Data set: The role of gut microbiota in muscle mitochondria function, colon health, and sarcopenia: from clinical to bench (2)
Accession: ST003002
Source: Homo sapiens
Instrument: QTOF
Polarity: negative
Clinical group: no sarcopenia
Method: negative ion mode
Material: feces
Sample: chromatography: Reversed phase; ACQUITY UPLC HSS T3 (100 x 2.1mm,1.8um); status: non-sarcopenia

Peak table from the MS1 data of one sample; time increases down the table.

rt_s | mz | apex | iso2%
504 | 495.367 | 6.0e2 | -
504 | 101.002 | 4.5e2 | -
505 | 512.322 | 3.9e2 | -
505 | 204.970 | 2.9e2 | -
505 | 192.958 | 5.1e2 | -
505 | 255.821 | 4.7e2 | -
505 | 482.291 | 3.8e2 | -
505 | 391.190 | 3.5e2 | -
506 | 511.273 | 3.4e2 | -
506 | 101.925 | 3.3e2 | -
506 | 556.346 | 2.7e2 | -
507 | 411.214 | 5.1e2 | -
507 | 383.327 | 4.7e2 | -
507 | 549.378 | 1.2e3 | -
507 | 525.332 | 8.5e2 | -
507 | 201.025 | 6.1e2 | -
508 | 222.952 | 9.4e2 | -
508 | 552.352 | 9.0e2 | -
508 | 527.332 | 3.3e2 | -
508 | 119.947 | 2.8e2 | -
509 | 422.266 | 6.4e2 | -
509 | 512.321 | 6.5e2 | -
509 | 244.199 | 4.5e2 | -
509 | 295.227 | 3.7e2 | -
509 | 255.197 | 3.6e2 | -
510 | 485.302 | 8.9e2 | -
510 | 102.924 | 3.4e2 | -
511 | 464.277 | 1.3e3 | -
511 | 269.211 | 5.3e2 | -
511 | 101.925 | 4.8e2 | -
511 | 500.913 | 3.6e2 | -
512 | 216.880 | 6.8e2 | -
512 | 198.907 | 4.0e2 | -
512 | 218.876 | 6.2e2 | -
512 | 257.819 | 4.1e2 | -
512 | 60.988 | 3.2e2 | -
513 | 199.902 | 3.8e2 | -
513 | 284.931 | 3.6e2 | -
513 | 211.946 | 4.6e2 | -
514 | 197.906 | 9.8e2 | -
514 | 195.933 | 4.7e2 | -
515 | 245.895 | 1.3e3 | -
515 | 172.884 | 3.7e2 | -
516 | 219.845 | 4.9e2 | -
516 | 160.936 | 4.1e2 | -
517 | 146.966 | 1.2e3 | -
517 | 141.016 | 1.1e3 | -
517 | 216.853 | 4.2e2 | -
517 | 495.367 | 7.9e2 | -
517 | 471.323 | 5.5e2 | -
517 | 460.282 | 3.9e2 | -
517 | 204.970 | 3.2e2 | -
518 | 225.926 | 8.7e2 | -
518 | 377.233 | 8.2e2 | -
518 | 415.280 | 6.4e2 | -
518 | 197.190 | 4.4e2 | -
519 | 511.362 | 3.6e2 | -
519 | 59.015 | 7.5e2 | -
519 | 487.318 | 5.0e2 | -
519 | 244.199 | 2.9e2 | -
520 | 514.337 | 1.2e3 | -
520 | 333.227 | 6.6e2 | -
520 | 515.273 | 4.4e2 | -
521 | 510.235 | 5.3e2 | -
521 | 550.245 | 5.1e2 | -
521 | 550.209 | 3.9e2 | -
521 | 556.346 | 3.5e2 | -
521 | 927.543 | 8.3e2 | -
521 | 534.278 | 5.4e2 | -
522 | 538.258 | 4.4e2 | -
523 | 212.909 | 3.3e2 | -
523 | 592.194 | 3.2e2 | -
524 | 138.019 | 2.9e2 | -
524 | 241.793 | 5.5e2 | -
524 | 464.277 | 3.3e2 | -
525 | 373.273 | 5.0e2 | -
525 | 114.949 | 3.7e2 | -
525 | 497.291 | 3.7e2 | -
525 | 176.836 | 2.9e2 | -
526 | 170.887 | 5.5e2 | -
526 | 551.300 | 4.8e2 | -
526 | 255.821 | 2.9e2 | -
526 | 409.342 | 4.2e2 | -
526 | 530.300 | 3.6e2 | -
527 | 554.344 | 6.5e2 | -
527 | 557.318 | 6.1e2 | -
527 | 159.939 | 4.2e2 | -
527 | 257.819 | 3.7e2 | -
527 | 307.203 | 3.1e2 | -
527 | 479.336 | 3.7e2 | -
527 | 204.970 | 2.7e2 | -
528 | 478.292 | 1.3e3 | -
528 | 495.368 | 3.7e2 | -
528 | 211.000 | 3.7e2 | -
529 | 210.950 | 3.2e2 | -
529 | 467.245 | 1.3e3 | -
529 | 243.791 | 3.3e2 | -
530 | 269.212 | 4.8e2 | -
530 | 119.947 | 3.5e2 | -
531 | 192.958 | 4.3e2 | -
531 | 211.946 | 3.7e2 | -
531 | 226.977 | 3.1e2 | -
532 | 448.282 | 8.7e2 | -
532 | 218.876 | 4.9e2 | -
533 | 379.248 | 4.5e2 | -
533 | 377.230 | 4.4e2 | -
533 | 373.274 | 4.2e2 | -
534 | 331.203 | 1.3e3 | -
534 | 333.201 | 3.9e2 | -
534 | 143.991 | 2.5e2 | -
534 | 436.282 | 5.4e2 | -
535 | 225.926 | 8.4e2 | -
535 | 955.968 | 5.0e2 | -
535 | 204.971 | 3.2e2 | -
536 | 455.245 | 5.1e2 | -
536 | 160.936 | 4.7e2 | -
537 | 391.284 | 2.9e2 | -
537 | 578.217 | 1.2e3 | -
537 | 429.284 | 9.1e2 | -
537 | 495.277 | 7.0e2 | -
537 | 405.240 | 6.0e2 | -
538 | 281.247 | 5.8e2 | -
538 | 356.267 | 7.7e2 | -
539 | 241.181 | 8.3e2 | -
539 | 563.269 | 6.6e2 | -
539 | 480.298 | 4.5e2 | -
539 | 143.991 | 3.1e2 | -
539 | 500.912 | 3.0e2 | -
540 | 60.988 | 3.9e2 | -
541 | 556.346 | 3.6e2 | -
541 | 243.196 | 2.6e2 | -
543 | 374.207 | 4.6e2 | -
543 | 307.203 | 4.2e2 | -
543 | 138.019 | 3.0e2 | -
544 | 210.950 | 2.5e2 | -
544 | 204.970 | 3.9e2 | -
545 | 257.211 | 1.2e3 | -
545 | 429.293 | 4.1e2 | -
546 | 293.211 | 5.2e2 | -
546 | 255.196 | 5.1e2 | -
547 | 634.264 | 7.1e2 | -
547 | 497.293 | 6.7e2 | -
547 | 479.172 | 5.1e2 | -
547 | 226.978 | 4.1e2 | -
547 | 649.211 | 3.5e2 | -
548 | 424.233 | 4.0e2 | -
548 | 499.307 | 2.7e2 | -
549 | 269.211 | 4.9e2 | -
553 | 101.002 | 5.0e2 | -
553 | 357.207 | 4.1e2 | -
553 | 138.019 | 3.0e2 | -
554 | 612.892 | 3.6e2 | -
554 | 455.314 | 3.2e2 | -
554 | 248.902 | 2.6e2 | -
555 | 333.219 | 9.3e2 | -
555 | 466.292 | 6.2e2 | -
555 | 335.217 | 4.0e2 | -
555 | 471.277 | 3.9e2 | -
556 | 137.892 | 1.2e3 | -
556 | 409.271 | 1.0e3 | -
556 | 749.590 | 5.5e2 | -
556 | 983.989 | 3.4e2 | -
556 | 435.246 | 3.2e2 | -
556 | 435.310 | 1.0e3 | -
556 | 457.291 | 8.0e2 | -
556 | 436.289 | 4.6e2 | -
556 | 557.200 | 3.7e2 | -
556 | 226.978 | 2.9e2 | -
557 | 560.191 | 1.4e3 | -
557 | 773.567 | 1.2e3 | -
557 | 473.219 | 7.6e2 | -
557 | 433.247 | 7.4e2 | -
557 | 536.130 | 4.8e2 | -
557 | 101.925 | 4.4e2 | -
557 | 538.127 | 4.0e2 | -
557 | 497.292 | 3.4e2 | -
557 | 212.911 | 4.1e2 | -
557 | 376.197 | 3.5e2 | -
558 | 138.890 | 4.5e2 | -
558 | 83.931 | 3.3e2 | -
559 | 160.936 | 2.8e2 | -
559 | 562.222 | 3.9e2 | -
560 | 285.242 | 7.1e2 | -
560 | 204.970 | 3.1e2 | -
561 | 59.015 | 4.5e2 | -
561 | 201.025 | 3.1e2 | -
561 | 568.359 | 7.4e2 | -
561 | 626.274 | 4.6e2 | -
561 | 222.952 | 3.5e2 | -
562 | 571.334 | 8.0e2 | -
562 | 544.314 | 4.2e2 | -
562 | 201.802 | 3.4e2 | -
562 | 269.211 | 1.1e3 | -
562 | 333.219 | 4.3e2 | -
562 | 101.002 | 4.0e2 | -
563 | 216.880 | 3.7e2 | -
565 | 770.861 | 4.0e2 | -
565 | 359.221 | 3.9e2 | -
565 | 373.273 | 8.0e2 | -
566 | 983.988 | 3.1e2 | -
